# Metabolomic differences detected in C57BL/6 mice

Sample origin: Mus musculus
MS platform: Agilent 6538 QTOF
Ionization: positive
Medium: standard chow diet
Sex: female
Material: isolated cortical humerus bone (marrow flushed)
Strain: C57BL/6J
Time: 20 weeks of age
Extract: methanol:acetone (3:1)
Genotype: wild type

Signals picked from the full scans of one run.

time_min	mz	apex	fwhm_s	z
3.64	1125.637	3.1e3	12	1
3.64	424.737	2.4e3	22	-
3.64	422.739	2.3e3	18	-
3.64	270.792	2.2e3	12	-
3.64	769.470	2.0e3	18	-
3.64	381.073	1.9e3	12	-
3.64	408.763	1.9e3	23	-
3.64	826.491	1.9e3	8	-
3.64	810.512	1.9e3	14	-
3.64	652.619	1.7e3	14	-
3.64	534.709	1.7e3	10	-
3.64	746.615	1.6e3	14	-
3.64	592.662	1.5e3	18	-
3.64	736.576	1.5e3	14	-
3.64	716.525	1.5e3	5	-
3.64	708.578	1.4e3	15	-
3.66	684.567	2.8e3	15	-
3.66	290.760	2.7e3	12	-
3.66	482.696	1.9e3	11	-
3.66	624.620	1.8e3	12	-
3.66	282.821	1.8e3	7	-
3.66	610.635	1.7e3	15	-
3.66	616.588	1.7e3	11	-
3.66	632.554	1.7e3	8	-
3.66	784.506	1.6e3	8	-
3.66	700.547	1.6e3	7	-
3.66	782.510	1.6e3	7	-
3.66	766.531	1.6e3	12	-
3.66	678.620	1.4e3	11	-
3.66	794.542	1.3e3	8	-
3.66	816.463	1.3e3	10	-
3.69	288.765	3.8e3	11	-
3.69	286.765	2.8e3	14	-
3.69	414.705	2.4e3	12	-
3.69	430.685	2.3e3	12	-
3.69	668.592	2.1e3	20	-
3.69	412.710	1.9e3	15	-
3.69	626.612	1.6e3	8	-
3.69	672.545	1.6e3	10	-
3.69	758.493	1.6e3	10	-
